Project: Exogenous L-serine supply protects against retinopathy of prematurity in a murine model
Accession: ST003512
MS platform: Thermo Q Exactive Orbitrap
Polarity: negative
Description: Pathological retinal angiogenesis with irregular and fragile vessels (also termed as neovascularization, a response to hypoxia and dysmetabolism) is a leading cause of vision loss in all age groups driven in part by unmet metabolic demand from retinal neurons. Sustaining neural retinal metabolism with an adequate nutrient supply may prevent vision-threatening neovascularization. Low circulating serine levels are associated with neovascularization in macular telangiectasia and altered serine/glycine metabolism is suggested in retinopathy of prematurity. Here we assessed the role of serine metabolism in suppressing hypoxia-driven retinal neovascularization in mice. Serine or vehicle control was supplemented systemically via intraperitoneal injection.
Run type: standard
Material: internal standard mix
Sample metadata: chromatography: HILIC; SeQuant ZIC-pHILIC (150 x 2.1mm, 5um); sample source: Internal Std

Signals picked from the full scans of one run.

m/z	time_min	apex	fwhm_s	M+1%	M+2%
318.8469	14.83	7.2e3	11	-	-
238.8689	14.86	2.9e4	14	-	-
237.8699	14.86	2.6e4	14	-	-
234.8709	14.86	2.4e4	15	-	-
239.8701	14.86	2.3e4	8	-	-
236.8692	14.86	1.9e4	11	-	-
242.8716	14.86	1.6e4	15	-	-
79.9561	14.86	6.9e3	14	-	-
162.8921	14.86	6.0e3	17	-	-
172.9975	14.90	1.5e4	15	-	-
118.9927	14.90	5.8e3	8	-	-
88.4959	14.90	5.7e3	76	-	-
94.9960	14.93	2.7e4	14	-	-
119.0391	14.93	9.0e3	19	-	-
154.9809	14.93	8.1e3	19	-	-
114.9317	14.95	2.4e4	14	-	-
175.0612	14.99	1.3e4	11	-	-
116.0241	14.99	1.0e4	15	-	-
161.0452	14.99	9.0e3	11	-	-
155.0349	14.99	6.6e3	29	-	-
119.0601	14.99	6.6e3	17	-	-
137.0342	14.99	6.4e3	28	-	-
241.0826	14.99	5.6e3	14	-	-
230.1035	14.99	5.5e3	58	-	-
136.9351	15.04	1.4e4	84	-	-
124.0060	15.04	1.1e4	206	-	-
172.9150	15.06	2.0e4	10	-	-
236.9516	15.09	9.5e3	123	-	-
84.7653	15.09	6.2e3	8	-	-
94.9628	15.11	2.8e4	11	-	-
114.9328	15.11	1.9e4	18	-	-
196.9013	15.11	1.3e4	23	-	-
149.0455	15.11	1.1e4	12	-	-
273.8820	15.11	9.5e3	14	-	-
78.3908	15.11	6.1e3	84	-	-
94.9962	15.13	2.7e4	10	-	-
209.0078	15.13	2.7e4	11	-	-
192.9100	15.13	2.3e4	58	-	-
216.9204	15.13	8.9e3	23	-	-
358.8792	15.13	5.6e3	29	-	-
99.9245	15.16	2.4e4	74	-	-
118.9255	15.16	1.2e4	48	-	-
78.3909	15.16	7.1e3	26	-	-
167.9857	15.16	5.5e3	87	-	-
259.8885	15.18	8.8e3	18	-	-
175.0612	15.18	7.7e3	7	-	-
350.8594	15.18	5.5e3	74	-	-
129.0907	15.18	5.4e3	88	-	-
196.9748	15.22	9.2e3	10	-	-
132.8664	15.27	2.4e4	10	-	-
134.8634	15.27	1.1e4	11	-	-
277.1434	15.27	7.4e3	35	-	-
286.9109	15.27	7.2e3	112	-	-
295.7689	15.27	5.9e3	29	-	-
203.8331	15.29	3.3e4	23	-	-
236.9202	15.29	7.8e3	15	-	-
164.0340	15.29	7.3e3	85	-	-
175.0610	15.29	6.6e3	7	-	-
296.8871	15.29	5.4e3	30	-	-
149.0454	15.32	9.2e3	8	-	-
221.9851	15.32	6.2e3	32	-	-
102.0547	15.34	7.2e3	113	-	-
285.7984	15.34	6.5e3	53	-	-
94.9962	15.36	2.8e4	7	-	-
270.8795	15.41	6.5e3	72	-	-
147.0284	15.43	1.2e4	66	-	-
196.9344	15.45	8.5e3	14	-	-
131.0349	15.48	2.9e4	29	-	-
175.0611	15.48	9.9e3	7	-	-
214.9127	15.48	5.8e3	23	-	-
244.9046	15.50	1.0e4	28	-	-
145.0506	15.52	3.0e4	21	-	-
216.9205	15.52	1.0e4	48	-	-
149.0455	15.52	7.9e3	20	-	-
166.9560	15.52	6.7e3	22	-	-
164.9380	15.52	6.6e3	73	-	-
316.8768	15.52	6.0e3	95	-	-
196.9087	15.52	5.5e3	93	-	-
172.9151	15.55	2.2e4	15	-	-
356.0478	15.55	1.2e4	13	-	-
175.0613	15.57	9.4e3	8	-	-
154.9818	15.57	7.7e3	8	-	-
255.8792	15.59	7.8e3	22	-	-
486.1351	15.62	7.8e3	13	-	-
273.8820	15.62	7.0e3	61	-	-
304.0550	15.62	6.9e3	6	-	-
196.9032	15.62	6.4e3	21	-	-
364.0252	15.64	3.4e4	8	-	-
111.0074	15.64	3.2e4	8	-	-
216.0502	15.64	2.3e4	8	-	-
128.0339	15.64	1.7e4	8	-	-
159.5262	15.64	1.4e4	7	-	-
284.0402	15.64	1.2e4	6	-	-
471.1171	15.64	1.1e4	14	-	-
146.0445	15.64	1.1e4	25	-	-
379.9904	15.64	1.1e4	6	-	-
196.0603	15.64	9.7e3	13	-	-
210.9303	15.64	9.7e3	105	-	-
358.0084	15.64	9.3e3	7	-	-
379.9990	15.64	9.3e3	8	-	-
563.1095	15.64	8.7e3	10	-	-
386.0072	15.64	8.6e3	8	-	-
396.8639	15.64	7.4e3	11	-	-
462.0020	15.64	7.3e3	6	-	-
440.0199	15.64	7.1e3	6	-	-
356.5492	15.64	6.1e3	18	-	-
196.0530	15.64	5.5e3	97	-	-
208.9333	15.66	2.1e4	172	-	-
358.0172	15.66	1.8e4	8	-	-
338.9875	15.66	6.5e3	15	-	-
76.9812	15.69	7.2e3	26	-	-
236.9202	15.76	8.2e3	41	-	-
175.0418	15.76	5.8e3	51	-	-
121.0198	15.78	6.4e3	19	-	-
178.9616	15.78	5.7e3	58	-	-
256.9599	15.82	3.5e4	146	-	-
313.9298	15.82	1.6e4	146	-	-
184.9929	15.82	1.4e4	154	-	-
118.9923	15.82	9.2e3	15	-	-
180.9901	15.82	5.6e3	47	-	-
119.0394	15.85	9.9e3	51	-	-
244.9599	15.87	2.3e4	149	-	-
250.9052	15.87	9.8e3	90	-	-
235.9523	15.89	1.9e4	188	-	-
196.9030	15.89	6.4e3	11	-	-
136.9351	15.96	1.6e4	72	-	-
195.9380	15.96	1.1e4	95	-	-
78.9729	15.98	5.8e3	48	-	-
222.9401	16.03	5.5e3	12	-	-
221.0294	16.05	3.2e4	148	-	-
94.9623	16.05	3.0e4	25	-	-
204.9120	16.05	1.8e4	131	-	-
76.9564	16.05	8.7e3	80	-	-
342.9967	16.05	6.1e3	47	-	-
134.8635	16.05	5.5e3	63	-	-
274.8899	16.05	5.4e3	25	-	-
172.9152	16.08	2.2e4	14	-	-
154.9107	16.08	1.1e4	80	-	-
178.9326	16.08	7.9e3	44	-	-
256.9013	16.08	6.1e3	54	50	-
150.9456	16.08	5.8e3	54	-	-
167.9819	16.10	2.2e4	163	-	-
188.9379	16.10	1.8e4	153	-	-
122.9662	16.10	1.3e4	99	-	-
268.9070	16.10	1.2e4	83	-	-
154.9817	16.10	9.5e3	38	-	-
154.9117	16.10	9.4e3	23	-	-
187.1074	16.12	1.3e4	175	-	-
277.9994	16.12	6.0e3	77	-	-
371.8671	16.15	6.7e3	36	-	-
149.0454	16.15	6.0e3	21	-	-
256.9132	16.15	5.8e3	72	-	-
156.9536	16.17	2.0e4	130	-	-
234.9277	16.17	9.6e3	47	-	-
356.0477	16.17	8.4e3	21	34	-
300.9031	16.17	6.6e3	37	-	-
235.9199	16.17	5.4e3	33	-	-
176.9278	16.19	2.0e4	132	-	-
196.9347	16.19	8.9e3	55	-	-
238.8996	16.19	6.8e3	33	-	-
214.9128	16.19	5.8e3	51	-	-
175.0608	16.19	5.6e3	33	-	-
278.8803	16.19	5.6e3	22	-	-
316.9266	16.19	5.6e3	47	-	-
174.9607	16.24	2.9e4	154	-	-
293.8900	16.24	2.7e4	105	-	-
162.9587	16.24	2.6e4	148	-	-
311.9005	16.24	1.9e4	132	-	-
228.9142	16.24	1.9e4	131	-	-
294.8870	16.24	1.7e4	127	-	-
156.9501	16.24	1.3e4	52	-	-
190.9293	16.24	9.4e3	49	-	-
78.3914	16.24	5.5e3	11	-	-
234.9311	16.26	2.4e4	127	-	-
210.9125	16.26	2.1e4	142	-	-
228.9306	16.26	1.6e4	101	-	-
168.9793	16.26	1.6e4	123	-	-
238.8875	16.26	8.7e3	109	-	-
197.9925	16.28	2.6e4	152	15	-
188.9643	16.28	2.0e4	128	-	-
172.9981	16.28	2.0e4	62	-	-
154.9806	16.28	1.1e4	25	-	-
119.0389	16.28	1.0e4	110	-	-
178.9823	16.31	3.4e4	153	-	-
218.9750	16.31	1.2e4	99	-	-
216.9206	16.31	1.1e4	22	-	-
274.8798	16.31	9.3e3	22	-	-
222.9136	16.33	2.3e4	148	-	-
254.9055	16.33	1.3e4	48	-	-
172.9277	16.33	8.0e3	92	-	-
158.9427	16.33	6.4e3	28	-	-
195.9381	16.35	1.1e4	25	-	-
94.9956	16.37	2.6e4	23	-	-
156.9536	16.37	2.2e4	12	-	-
312.8977	16.37	1.2e4	94	-	-
262.9064	16.37	1.1e4	48	-	-
138.9401	16.37	6.2e3	114	-	-
370.8677	16.40	2.4e4	49	-	-
334.9374	16.40	1.6e4	102	-	-
283.0300	16.40	7.6e3	51	-	-
